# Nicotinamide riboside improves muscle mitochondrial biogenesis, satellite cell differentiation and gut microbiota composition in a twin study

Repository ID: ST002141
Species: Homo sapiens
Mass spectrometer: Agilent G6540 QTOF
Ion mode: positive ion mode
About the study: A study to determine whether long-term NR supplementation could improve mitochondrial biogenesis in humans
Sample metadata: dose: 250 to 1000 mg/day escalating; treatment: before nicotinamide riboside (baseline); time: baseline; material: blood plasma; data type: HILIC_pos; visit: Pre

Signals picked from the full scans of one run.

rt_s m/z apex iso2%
51 172.133 1.7e3 -
51 249.134 1.3e3 -
51 242.223 8.1e2 -
51 790.622 8.1e2 -
51 141.102 4.9e2 -
52 384.274 1.3e3 -
52 199.130 1.0e3 -
52 466.352 6.9e2 -
52 710.206 6.2e2 -
52 157.133 6.1e2 -
52 182.155 3.8e2 -
53 138.092 2.0e3 -
53 308.295 2.0e3 -
53 116.071 1.4e3 -
53 444.368 1.2e3 -
53 299.142 8.3e2 -
53 257.223 8.0e2 -
53 301.117 6.9e2 -
53 462.320 6.4e2 -
53 1358.825 6.0e2 -
53 256.173 5.9e2 -
53 193.142 5.3e2 -
53 334.309 4.6e2 -
53 629.502 4.1e2 -
53 102.091 9.5e2 -
53 203.064 9.1e2 -
53 565.568 6.7e2 -
54 384.347 1.8e3 -
54 192.139 1.8e3 -
54 346.222 9.6e2 -
54 285.189 9.2e2 -
54 364.142 8.4e2 -
54 825.679 6.9e2 -
54 565.563 6.0e2 -
54 396.359 4.4e2 -
54 336.218 4.4e2 -
54 59.061 4.3e2 -
54 96.044 1.9e3 -
54 139.123 1.8e3 -
54 412.286 1.4e3 -
54 336.319 1.4e3 -
54 440.340 1.3e3 -
54 356.246 9.6e2 -
54 378.326 8.0e2 -
54 438.323 5.2e2 -
54 280.238 4.8e2 -
55 923.013 2.1e3 -
55 371.328 1.8e3 -
55 803.605 1.5e3 -
55 456.334 1.3e3 -
55 738.353 6.8e2 -
55 755.356 6.6e2 -
55 372.341 5.2e2 -
55 172.097 4.4e2 -
55 831.637 4.3e2 -
55 199.180 4.3e2 -
55 245.195 4.1e2 -
55 346.133 4.0e2 -
56 798.656 1.8e3 -
56 311.314 1.3e3 -
56 833.648 1.3e3 -
56 337.143 1.1e3 -
56 301.121 8.4e2 -
56 134.081 7.7e2 -
56 778.591 5.2e2 -
56 722.508 3.9e2 -
56 492.368 1.9e3 -
56 771.635 1.6e3 -
56 145.098 1.6e3 -
56 779.605 1.4e3 -
56 243.135 1.2e3 -
56 229.143 1.1e3 -
56 707.596 8.8e2 -
56 466.246 8.5e2 -
56 213.124 8.0e2 -
56 358.092 5.9e2 -
56 137.117 4.9e2 -
56 826.686 4.3e2 -
57 793.595 6.4e2 -
57 430.318 6.3e2 -
57 111.092 5.4e2 -
57 147.983 4.6e2 -
57 145.076 4.2e2 -
57 747.604 3.9e2 -
57 197.128 3.9e2 -
57 537.535 1.1e3 -
57 451.166 1.1e3 -
57 326.197 9.5e2 -
57 835.661 8.0e2 -
57 409.370 7.5e2 -
57 133.076 7.2e2 -
57 385.349 5.3e2 -
57 366.372 4.4e2 -
57 239.083 4.2e2 -
58 448.339 1.0e3 -
58 678.563 1.0e3 -
58 122.054 7.1e2 -
58 229.196 6.0e2 -
58 615.482 5.9e2 -
58 346.130 5.8e2 -
58 251.151 4.1e2 -
59 753.589 1.7e3 -
59 244.191 1.6e3 -
59 105.954 1.4e3 -
59 229.200 1.0e3 -
59 766.574 7.3e2 -
59 741.588 6.6e2 -
59 109.076 6.1e2 -
59 145.986 6.0e2 -
59 142.097 4.9e2 -
59 290.285 4.7e2 -
59 751.573 1.9e3 -
59 227.173 1.3e3 -
59 428.337 1.2e3 -
59 239.149 9.6e2 -
59 277.199 7.1e2 -
59 195.185 6.0e2 -
59 584.262 4.3e2 -
59 396.330 3.9e2 -
60 733.609 2.0e3 -
60 364.341 1.5e3 -
60 114.055 1.2e3 -
60 767.555 1.0e3 -
60 513.418 9.2e2 -
60 796.530 5.9e2 -
60 440.377 5.2e2 -
60 745.618 1.5e3 -
60 116.071 1.5e3 -
60 316.322 8.2e2 -
60 322.284 8.1e2 -
60 644.494 7.1e2 -
60 195.146 6.7e2 -
60 538.539 6.4e2 -
60 210.161 5.7e2 -
60 672.520 5.6e2 -
60 830.434 4.6e2 -
60 411.294 3.9e2 -
61 741.530 2.0e3 -
61 723.541 1.8e3 -
61 590.452 7.5e2 -
61 100.112 6.6e2 -
61 713.561 5.6e2 -
62 262.253 7.0e2 -
62 64.015 6.8e2 -
62 391.342 6.7e2 -
62 173.165 6.6e2 -
62 1431.138 6.2e2 -
62 178.160 5.2e2 -
62 498.402 3.8e2 -
62 739.516 1.3e3 -
62 157.170 6.4e2 -
62 102.066 5.8e2 -
62 794.456 4.5e2 -
63 707.492 7.1e2 -
63 802.490 6.8e2 -
63 793.467 5.9e2 -
63 1461.135 5.5e2 60
63 743.541 5.4e2 -
63 513.814 4.4e2 -
63 744.548 4.2e2 -
63 791.455 4.0e2 -
63 213.193 3.8e2 -
64 180.066 1.5e3 -
64 779.540 8.3e2 -
64 1402.114 8.2e2 -
64 234.222 7.4e2 -
64 1392.124 6.3e2 -
64 792.460 6.1e2 -
64 131.161 5.2e2 -
64 790.448 4.6e2 -
64 573.850 3.8e2 -
64 829.437 3.8e2 -
64 418.208 1.6e3 -
64 700.548 1.3e3 -
64 1378.108 1.3e3 -
64 1376.097 9.8e2 -
64 740.517 7.5e2 -
64 408.326 6.9e2 -
64 185.078 4.9e2 -
64 155.118 3.8e2 -
64 137.114 3.7e2 -
65 356.192 1.1e3 -
65 125.000 8.0e2 -
65 394.209 6.4e2 -
65 273.217 5.0e2 -
65 153.138 4.1e2 -
65 621.494 4.1e2 -
65 372.277 4.0e2 -
65 248.168 1.5e3 -
65 828.437 5.5e2 -
65 829.677 5.1e2 -
65 757.553 4.9e2 -
65 562.423 4.5e2 -
65 283.240 4.5e2 -
65 826.431 4.1e2 -
66 697.527 1.2e3 -
66 129.102 8.2e2 -
66 713.499 8.1e2 27
66 398.372 7.7e2 -
66 193.143 5.5e2 -
66 372.272 5.0e2 -
67 414.300 1.1e3 -
67 377.186 6.3e2 -
67 123.097 5.6e2 -
67 454.376 5.1e2 -
67 109.076 4.6e2 -
67 660.510 4.3e2 -
67 319.283 4.2e2 -
67 380.337 1.9e3 -
67 432.311 1.8e3 -
67 450.323 1.8e3 -
67 114.091 1.5e3 -
67 257.222 7.2e2 -
67 171.149 6.4e2 -
67 195.149 5.4e2 -
67 585.475 4.5e2 -
67 153.101 4.3e2 -
67 185.164 4.2e2 -
68 330.228 1.5e3 -
68 164.103 1.1e3 -
68 669.499 7.9e2 -
68 337.142 7.5e2 -
68 659.515 6.7e2 -
68 472.303 4.7e2 -
68 365.347 4.4e2 -
68 325.202 4.2e2 -
68 601.476 3.8e2 -
68 453.340 3.7e2 -
68 628.499 9.9e2 -
68 333.300 7.2e2 -
68 378.324 6.3e2 -
68 385.350 4.7e2 -
68 281.222 4.3e2 -
69 285.186 6.9e2 -
69 633.497 6.8e2 -
69 256.174 5.3e2 -
69 538.541 4.3e2 -
69 634.488 4.1e2 -
69 280.237 4.1e2 -
69 142.097 3.9e2 -
70 626.302 1.2e3 -
70 391.284 7.7e2 -
70 185.128 4.6e2 -
70 585.269 3.7e2 -
70 74.096 7.9e2 -
70 608.467 7.1e2 -
70 379.323 4.0e2 -
70 747.600 3.8e2 -
71 550.386 2.0e3 -
71 453.398 9.4e2 -
71 226.177 8.8e2 -
71 199.081 4.9e2 -
71 364.308 4.7e2 -
71 394.314 4.5e2 -
71 172.133 3.8e2 -
71 346.259 9.7e2 -
71 122.081 7.8e2 -
71 116.106 7.2e2 -
71 100.113 6.9e2 -
71 328.213 5.1e2 -
71 279.159 4.6e2 -
71 358.095 4.5e2 -
72 336.318 1.1e3 -
72 566.320 9.9e2 -
72 676.284 8.5e2 -
72 538.387 7.3e2 -
72 363.313 6.2e2 -
72 708.498 4.8e2 -
72 178.160 4.4e2 -
72 199.179 4.3e2 -
72 364.141 4.1e2 -
72 107.069 3.9e2 -
73 162.076 1.6e3 -
73 199.129 7.5e2 -
73 206.112 6.3e2 -
73 365.346 6.2e2 -
73 112.039 5.4e2 -
73 812.616 5.0e2 -
73 582.295 4.4e2 -
73 562.327 1.9e3 -
73 1067.704 1.7e3 50
73 384.347 1.6e3 -
73 595.350 1.3e3 -
73 580.433 7.4e2 -
73 402.286 7.2e2 -
73 541.450 7.1e2 -
73 732.343 5.8e2 -
73 210.160 5.6e2 -
73 156.112 4.8e2 -
73 680.512 3.8e2 -
74 1003.708 1.0e3 -
74 285.298 8.1e2 -
74 181.134 7.6e2 -
74 316.319 6.3e2 -
74 90.935 5.8e2 -
74 372.347 3.9e2 -
75 226.159 1.6e3 -
75 1001.691 1.3e3 -
75 611.243 9.9e2 -
75 578.413 9.5e2 -
75 1065.693 9.1e2 -
75 504.345 7.0e2 -
75 381.341 7.0e2 -
75 337.145 6.4e2 -
75 170.129 5.9e2 -
75 312.159 5.6e2 -
75 262.252 5.6e2 -
75 614.258 4.3e2 -
75 243.206 4.3e2 -
75 623.288 4.2e2 -
75 227.175 1.7e3 -
75 560.311 1.7e3 -
75 105.954 1.5e3 -
75 621.272 5.6e2 -
75 385.352 4.8e2 -
75 600.332 4.6e2 -
75 182.082 4.4e2 -
75 745.586 4.2e2 -
75 1031.702 4.0e2 -
76 717.554 1.7e3 -
76 593.334 1.4e3 -
76 719.570 1.4e3 -
76 591.453 9.8e2 -
76 502.328 9.6e2 -
76 242.223 6.9e2 -
76 710.208 6.9e2 -
76 532.439 5.9e2 -
76 185.166 4.3e2 -
76 245.193 3.8e2 -
76 172.099 3.7e2 -
76 558.295 1.9e3 -
76 609.229 1.1e3 -
76 515.414 7.3e2 -
76 237.232 6.6e2 -
76 168.123 6.5e2 -
76 195.147 5.5e2 -
76 999.681 5.3e2 -
76 223.217 5.0e2 -
76 619.258 4.7e2 -
77 466.330 9.4e2 -
77 226.181 8.2e2 -
77 131.161 4.4e2 -
77 111.091 4.1e2 -
77 212.171 3.8e2 -
77 169.132 3.7e2 -
78 590.454 1.4e3 -
78 585.231 1.2e3 39
78 566.453 1.2e3 -
78 271.166 1.1e3 -
78 185.077 9.4e2 -
78 1037.657 9.2e2 -
78 718.558 7.8e2 -
78 975.678 7.6e2 -
78 601.268 6.8e2 -
78 672.526 5.7e2 -
78 598.386 5.4e2 -
78 251.184 4.4e2 -
78 1255.916 4.4e2 -
78 325.200 4.2e2 -
78 408.333 4.0e2 -
78 1013.656 1.7e3 -
78 595.255 1.1e3 -
78 574.317 9.8e2 -
78 128.081 8.6e2 -
78 1253.904 6.1e2 -
78 282.281 6.1e2 -
78 1081.564 5.1e2 -
78 316.321 4.2e2 -
79 537.535 1.0e3 -
79 606.298 7.3e2 -
79 243.135 5.7e2 -
79 1080.565 4.5e2 -
79 372.275 4.0e2 -
79 396.328 3.9e2 -
79 590.321 1.5e3 -
79 989.659 1.5e3 -
79 199.135 6.9e2 -
79 363.308 5.4e2 -
79 316.247 3.8e2 -
80 1111.672 2.0e3 79
80 272.186 1.6e3 -
80 679.511 1.0e3 -
80 582.294 9.2e2 -
80 167.093 7.4e2 -
80 242.223 6.1e2 -
80 1136.672 5.3e2 -
80 516.308 4.4e2 -
81 562.327 1.9e3 -
81 175.988 9.6e2 -
81 283.175 5.4e2 -
81 777.515 5.1e2 -
81 453.340 3.9e2 -
81 136.048 1.4e3 -
81 217.014 1.3e3 -
81 72.044 5.3e2 -
81 623.285 5.2e2 -
81 562.420 4.9e2 -
82 506.360 1.7e3 -
82 86.096 1.1e3 -
82 302.196 1.0e3 -
